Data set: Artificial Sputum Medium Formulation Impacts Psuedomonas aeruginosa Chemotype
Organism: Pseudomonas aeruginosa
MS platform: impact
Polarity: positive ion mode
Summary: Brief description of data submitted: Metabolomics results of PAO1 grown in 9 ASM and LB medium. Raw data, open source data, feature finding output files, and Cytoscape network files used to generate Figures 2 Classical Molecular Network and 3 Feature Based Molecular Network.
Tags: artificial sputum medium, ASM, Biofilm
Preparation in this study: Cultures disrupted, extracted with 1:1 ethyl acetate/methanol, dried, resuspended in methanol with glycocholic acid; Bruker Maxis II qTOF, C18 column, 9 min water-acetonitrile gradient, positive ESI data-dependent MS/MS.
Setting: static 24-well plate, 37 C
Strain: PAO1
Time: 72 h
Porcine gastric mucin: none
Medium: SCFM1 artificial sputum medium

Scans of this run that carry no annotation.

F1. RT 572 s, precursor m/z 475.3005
Product m/z = 147.1166; 251.0468; 252.0547; 279.2334; 307.1092; 308.1123; 362.1636; 363.1733; 364.1776; 419.2400; 420.2931; 421.2934; 473.3477; 475.2957
height = 71; 715; 98; 87; 1000; 259; 108; 992; 258; 82; 241; 113; 102; 104

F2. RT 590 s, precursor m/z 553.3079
Product m/z = 236.1297; 251.0491; 260.1614; 270.1845; 271.1880; 286.1782; 307.1111; 363.1707; 364.1822; 391.2822; 419.2365; 551.3904; 551.6321; 553.3041
height = 190; 68; 65; 112; 44; 77; 146; 396; 44; 293; 131; 66; 231; 1000

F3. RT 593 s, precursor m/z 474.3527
Product m/z = 82.9426; 251.0450; 252.0497; 305.1289; 307.1081; 308.1153; 360.2104; 361.1916; 362.2268; 363.1689; 364.1710; 365.1838; 472.4857; 474.3510
height = 82; 854; 93; 82; 787; 86; 86; 104; 109; 1000; 270; 87; 78; 555

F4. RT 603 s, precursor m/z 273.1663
Product m/z = 95.0824; 144.9927; 146.0599; 159.0685; 172.0791; 175.0617; 176.0661; 186.0567; 189.0839; 202.1304; 230.0440; 231.1221; 232.0599; 273.1656
height = 96; 252; 89; 670; 112; 399; 89; 126; 110; 103; 100; 100; 397; 1000

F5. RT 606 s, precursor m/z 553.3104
Product m/z = 251.0472; 288.1926; 307.1095; 308.1123; 363.1720; 364.1743; 419.2334; 420.2393; 475.2953; 476.3006; 551.6338; 553.3022
height = 160; 30; 507; 84; 1000; 244; 352; 129; 119; 58; 129; 45

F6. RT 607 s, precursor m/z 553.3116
Product m/z = 251.0473; 274.1802; 288.1962; 307.1097; 308.1127; 363.1715; 364.1754; 419.2336; 420.2368; 475.2986; 476.2979; 550.6323; 551.6331
height = 252; 30; 56; 419; 173; 1000; 294; 364; 81; 64; 50; 39; 111

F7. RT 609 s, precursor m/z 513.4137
Product m/z = 200.2466; 251.0466; 252.0491; 258.0413; 288.2001; 307.1108; 363.1748; 364.1716; 379.1688; 407.2674; 419.2378; 475.3021; 511.4011; 513.4111
height = 30; 115; 46; 32; 36; 137; 366; 87; 31; 31; 98; 57; 93; 1000

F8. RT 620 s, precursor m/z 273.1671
Product m/z = 68.0112; 138.0783; 146.0577; 159.0653; 172.0703; 173.0794; 175.0624; 176.0676; 186.0542; 188.0681; 202.0847; 232.0634; 233.0676; 273.1651
height = 68; 65; 148; 226; 66; 111; 417; 148; 280; 68; 101; 119; 66; 1000

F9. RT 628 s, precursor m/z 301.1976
Product m/z = 107.0863; 121.0653; 146.0583; 158.0376; 175.0634; 240.2312; 241.1056; 299.2286; 301.1974
height = 63; 121; 53; 70; 111; 117; 77; 63; 1000

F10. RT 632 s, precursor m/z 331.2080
Product m/z = 81.0322; 95.0839; 98.0746; 166.0837; 173.0992; 174.0514; 175.0617; 194.0784; 253.2150; 329.1943; 329.2284; 331.2081
height = 56; 50; 50; 66; 56; 48; 65; 51; 47; 74; 75; 1000

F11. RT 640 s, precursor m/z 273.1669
Product m/z = 159.0723; 160.0730; 172.0770; 173.0786; 175.0627; 176.0698; 188.0714; 189.0717; 245.1761; 255.1707; 273.1683
height = 122; 65; 118; 60; 168; 81; 131; 55; 73; 66; 1000

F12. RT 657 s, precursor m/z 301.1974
Product m/z = 116.0490; 165.0867; 177.1259; 222.1169; 255.1653; 261.1197; 301.1969
height = 54; 58; 66; 60; 54; 62; 1000

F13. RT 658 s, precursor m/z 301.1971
Product m/z = 92.0596; 125.1027; 146.0676; 148.1107; 157.0966; 240.2333; 301.1956
height = 65; 56; 86; 69; 84; 53; 1000

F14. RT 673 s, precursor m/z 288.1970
Product m/z = 105.0360; 147.0703; 159.0672; 162.0557; 175.0638; 176.0658; 186.0554; 187.0947; 188.0688; 189.0794; 190.0870; 210.0821; 210.1881; 288.1978
height = 21; 36; 25; 47; 284; 36; 58; 21; 93; 38; 22; 92; 22; 1000

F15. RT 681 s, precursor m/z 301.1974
Product m/z = 188.0722; 197.1142; 273.0755; 301.1983
height = 43; 51; 42; 1000

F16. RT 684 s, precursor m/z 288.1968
Product m/z = 121.0879; 134.0610; 148.0696; 159.0668; 162.0576; 171.0990; 174.0555; 175.0636; 176.0692; 188.0714; 189.0749; 210.0809; 272.2378; 288.1972
height = 21; 23; 22; 52; 44; 20; 32; 316; 95; 51; 31; 95; 23; 1000

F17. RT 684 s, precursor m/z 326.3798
Product m/z = 135.1204; 155.0854; 186.2211; 187.2252; 189.0831; 228.2345; 266.1262; 326.3780
height = 33; 21; 217; 76; 19; 16; 18; 1000

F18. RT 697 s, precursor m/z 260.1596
Product m/z = 105.0307; 133.0473; 146.0593; 147.0654; 173.0823; 174.0530; 174.1548; 175.0600; 176.0660; 177.0637; 188.0679; 190.0833; 240.2627; 260.1605
height = 17; 18; 34; 49; 19; 18; 20; 452; 119; 25; 43; 17; 15; 1000

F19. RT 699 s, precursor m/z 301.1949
Product m/z = 157.0814; 173.9975; 175.1102; 176.1095; 218.1069; 255.2534; 299.3510; 301.1948
height = 41; 41; 52; 46; 41; 51; 47; 1000

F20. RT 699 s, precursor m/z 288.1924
Product m/z = 95.0861; 147.0632; 159.0647; 175.0614; 176.0661; 186.0522; 188.0668; 189.0780; 210.0747; 212.0692; 245.1636; 286.1743; 288.1928
height = 36; 118; 31; 277; 119; 46; 67; 29; 29; 33; 35; 35; 1000

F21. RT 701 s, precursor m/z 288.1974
Product m/z = 123.0487; 147.0678; 159.0668; 160.0722; 175.0632; 186.0555; 186.0908; 188.0722; 189.0881; 195.0927; 210.0789; 286.1825; 286.3447; 288.1977
height = 70; 65; 128; 42; 408; 59; 38; 205; 39; 43; 48; 42; 36; 1000

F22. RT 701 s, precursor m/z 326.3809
Product m/z = 83.0105; 131.0904; 132.9881; 137.0604; 183.0625; 184.2112; 186.2229; 187.2266; 267.1606; 269.1351; 286.9879; 326.3804
height = 20; 14; 14; 15; 13; 19; 263; 36; 14; 15; 16; 1000

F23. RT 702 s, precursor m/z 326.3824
Product m/z = 95.0884; 123.0442; 131.0877; 135.0814; 157.0971; 176.1079; 184.2138; 186.2224; 188.2312; 250.1917; 326.3814
height = 12; 13; 15; 17; 26; 13; 29; 272; 15; 13; 1000

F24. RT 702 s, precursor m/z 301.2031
Product m/z = 62.9791; 98.9841; 190.0428; 197.1244; 255.1391; 299.3582; 301.2018
height = 60; 74; 55; 73; 60; 71; 1000

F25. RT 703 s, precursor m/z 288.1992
Product m/z = 87.0494; 146.0622; 147.0688; 166.0922; 167.0983; 175.0671; 176.0763; 188.0750; 189.0752; 190.0842; 210.0846; 230.1098; 246.2331; 288.1989
height = 60; 63; 43; 45; 46; 201; 53; 114; 67; 56; 112; 42; 47; 1000

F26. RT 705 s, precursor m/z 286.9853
Product m/z = 92.0584; 147.0665; 162.0551; 174.0577; 175.0610; 186.0537; 188.0694; 190.0840; 210.0796; 229.1432; 285.1504
height = 149; 149; 149; 257; 1000; 610; 297; 146; 344; 155; 118

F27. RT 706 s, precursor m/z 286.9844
Product m/z = 124.1254; 131.0703; 146.0598; 148.0763; 171.0667; 175.0607; 176.0664; 186.0556; 188.0697; 189.0762; 210.0796; 211.0816; 214.1028; 216.1275
height = 136; 130; 150; 168; 156; 1000; 199; 355; 139; 191; 257; 147; 130; 124

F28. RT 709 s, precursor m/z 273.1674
Product m/z = 147.0687; 190.0796; 230.1331; 232.0597; 273.1671
height = 69; 50; 50; 79; 1000

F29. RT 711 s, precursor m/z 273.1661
Product m/z = 186.0915; 190.9693; 212.1566; 232.0605; 273.1680
height = 47; 86; 51; 193; 1000

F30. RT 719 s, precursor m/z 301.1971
Product m/z = 91.0549; 130.0786; 159.1221; 240.2341; 301.1973
height = 58; 62; 72; 61; 1000

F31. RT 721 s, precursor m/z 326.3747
Product m/z = 81.0669; 102.0882; 109.1037; 184.2030; 186.2213; 221.1122; 229.1025; 241.0989; 241.1699; 283.2581; 311.2068; 326.3743
height = 24; 30; 21; 22; 176; 22; 53; 22; 21; 22; 21; 1000

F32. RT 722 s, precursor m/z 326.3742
Product m/z = 71.0853; 86.1042; 127.0462; 128.0524; 186.2191; 188.2330; 229.1000; 326.3746
height = 39; 34; 42; 32; 151; 26; 28; 1000

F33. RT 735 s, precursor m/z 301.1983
Product m/z = 109.1029; 117.0689; 157.0809; 173.0765; 175.0599; 197.1187; 205.0707; 216.1254; 217.1663; 240.2298; 257.0904; 299.3430; 301.1991
height = 47; 62; 48; 50; 100; 100; 45; 47; 45; 81; 76; 64; 1000

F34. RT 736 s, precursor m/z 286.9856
Product m/z = 158.0613; 159.0707; 175.0636; 176.0654; 184.8925; 186.0538; 187.0620; 188.0718; 210.0765; 285.1711
height = 218; 255; 991; 389; 204; 889; 190; 907; 1000; 185

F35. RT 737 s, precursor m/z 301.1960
Product m/z = 82.0654; 117.0688; 118.0721; 146.0726; 157.0719; 197.1115; 200.1311; 212.2398; 215.0886; 301.1965
height = 67; 72; 121; 67; 88; 52; 54; 54; 52; 1000

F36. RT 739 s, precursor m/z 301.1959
Product m/z = 79.0206; 157.0830; 159.1128; 160.1174; 175.0651; 223.9756; 240.2318; 299.2134; 301.1950
height = 45; 68; 68; 53; 78; 45; 86; 54; 1000

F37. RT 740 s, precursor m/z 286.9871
Product m/z = 105.0006; 105.0699; 139.0748; 161.0471; 175.0639; 186.0564; 187.0608; 188.0724; 197.1161; 200.1134; 258.1561; 285.1734; 285.3316
height = 151; 98; 85; 100; 1000; 133; 180; 129; 81; 79; 73; 168; 79

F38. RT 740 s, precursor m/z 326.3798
Product m/z = 58.0668; 74.0962; 175.0591; 184.2033; 186.2225; 217.1117; 237.0274; 239.0462; 310.3536; 326.3802
height = 19; 15; 15; 21; 269; 17; 20; 22; 14; 1000

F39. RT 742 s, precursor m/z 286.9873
Product m/z = 171.0622; 175.0622; 184.0795; 186.0561; 188.0696; 189.0724; 202.0917; 210.0840
height = 179; 1000; 149; 630; 258; 194; 142; 157

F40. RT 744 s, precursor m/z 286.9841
Product m/z = 100.0729; 155.0687; 159.0699; 175.0624; 183.0390; 185.0462; 186.0534; 188.0701; 202.0830; 210.0808; 231.0859; 240.2317; 241.2369
height = 283; 120; 128; 1000; 137; 131; 283; 128; 195; 181; 157; 216; 117

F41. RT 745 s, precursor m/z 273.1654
Product m/z = 159.0776; 171.0620; 217.1050; 232.0627; 243.1138; 257.0415; 273.1666
height = 72; 56; 72; 135; 52; 67; 1000

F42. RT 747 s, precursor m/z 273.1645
Product m/z = 173.9858; 175.0611; 181.0900; 188.0647; 232.0616; 256.2665; 273.1656
height = 48; 71; 51; 53; 253; 48; 1000

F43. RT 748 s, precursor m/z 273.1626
Product m/z = 91.0510; 132.0938; 144.9893; 145.0045; 232.0556; 273.1625
height = 55; 52; 57; 71; 114; 1000

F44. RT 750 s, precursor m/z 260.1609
Product m/z = 130.0593; 146.0553; 147.0637; 147.9218; 175.0608; 176.0691; 186.0897; 188.0665; 258.1847; 260.1604
height = 27; 38; 39; 22; 663; 62; 24; 104; 24; 1000

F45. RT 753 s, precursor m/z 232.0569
Product m/z = 80.9488; 100.0744; 128.1053; 144.9922; 150.0712; 174.0943; 232.0559
height = 62; 69; 189; 370; 100; 47; 1000

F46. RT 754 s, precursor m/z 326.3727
Product m/z = 85.1004; 146.0199; 174.0134; 184.2022; 185.2060; 186.2184; 187.2231; 188.2278; 210.0742; 229.1045; 268.2635; 268.9937; 286.9830; 326.3719
height = 14; 13; 12; 31; 15; 288; 32; 20; 20; 18; 12; 16; 16; 1000

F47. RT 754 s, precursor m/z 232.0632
Product m/z = 80.9497; 100.0762; 126.9745; 128.1092; 144.0822; 144.9948; 149.0186; 149.0699; 150.0735; 172.2098; 173.9912; 232.0639
height = 59; 83; 43; 109; 69; 248; 41; 54; 38; 42; 40; 1000

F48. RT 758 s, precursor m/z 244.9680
Product m/z = 80.9525; 82.9486; 104.9979; 162.0308; 172.9980; 184.8969; 184.9961; 186.9974
height = 1000; 204; 571; 51; 46; 72; 48; 45

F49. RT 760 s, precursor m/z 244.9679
Product m/z = 80.9525; 82.9488; 104.9978; 124.0926; 159.0802; 160.0964; 162.0576; 162.9495; 163.0428; 184.1449; 184.9000; 184.9898
height = 1000; 89; 669; 50; 44; 44; 80; 49; 96; 47; 159; 47

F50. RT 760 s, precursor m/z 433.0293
Product m/z = 104.9979; 187.0057; 269.0134
height = 1000; 837; 148

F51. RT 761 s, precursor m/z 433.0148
Product m/z = 104.9946; 186.9993; 188.0036; 269.0051
height = 1000; 755; 31; 139

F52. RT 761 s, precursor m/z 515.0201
Product m/z = 104.9942; 186.9994; 188.0028; 269.0047; 270.0085
height = 551; 1000; 43; 515; 38

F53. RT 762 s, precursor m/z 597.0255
Product m/z = 104.9945; 186.9991; 188.0029; 269.0046; 270.0080
height = 350; 1000; 40; 947; 57

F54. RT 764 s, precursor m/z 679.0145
Product m/z = 104.9922; 186.9944; 268.9981; 270.0010; 351.0016; 433.0065
height = 115; 423; 1000; 74; 56; 99

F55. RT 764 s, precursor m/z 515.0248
Product m/z = 104.9952; 187.0012; 188.0048; 269.0069; 270.0117
height = 652; 1000; 44; 503; 38

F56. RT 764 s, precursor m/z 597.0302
Product m/z = 104.9954; 187.0014; 188.0065; 210.0578; 269.0072; 270.0114
height = 424; 1000; 30; 37; 989; 71

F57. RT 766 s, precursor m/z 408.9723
Product m/z = 80.9491; 82.9468; 104.9952; 120.0057; 160.0392; 162.0562; 162.9553; 163.0135; 164.0381; 184.8902; 187.0007; 188.0057; 244.9625; 269.0081
height = 309; 82; 1000; 49; 61; 257; 79; 41; 52; 39; 602; 76; 201; 89

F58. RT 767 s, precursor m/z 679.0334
Product m/z = 104.9953; 187.0004; 228.9901; 269.0057; 270.0108; 351.0140; 433.0165
height = 102; 504; 37; 1000; 83; 60; 85

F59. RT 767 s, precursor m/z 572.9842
Product m/z = 80.9518; 82.9464; 104.9948; 162.0564; 162.9562; 164.0339; 176.0708; 187.0010; 244.9607; 246.9572; 269.0059; 270.0110; 329.2511; 408.9702
height = 47; 46; 436; 161; 40; 85; 41; 1000; 521; 181; 601; 46; 46; 42

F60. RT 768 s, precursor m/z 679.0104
Product m/z = 104.9919; 186.9935; 268.9966; 270.0021; 351.0010; 433.0021
height = 119; 429; 1000; 65; 34; 145

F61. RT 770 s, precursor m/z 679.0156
Product m/z = 104.9923; 186.9950; 244.9543; 268.9987; 270.0031; 351.0040; 433.0055; 466.9131
height = 137; 518; 68; 1000; 65; 50; 168; 32

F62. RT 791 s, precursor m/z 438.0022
Product m/z = 135.0708; 146.0578; 273.0299; 274.9948; 276.9322; 286.0238; 289.0092; 290.0133; 291.0094; 301.0080; 307.0198; 320.9975; 333.9905; 334.9950
height = 92; 137; 68; 182; 89; 76; 1000; 344; 133; 82; 169; 125; 361; 76

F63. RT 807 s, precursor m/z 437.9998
Product m/z = 102.0908; 206.8630; 216.9647; 274.9937; 289.0092; 290.0102; 291.0095; 295.1958; 299.9999; 301.0072; 307.0237; 331.9922; 333.9884; 334.9882
height = 59; 47; 46; 96; 1000; 204; 161; 83; 64; 47; 91; 50; 538; 109
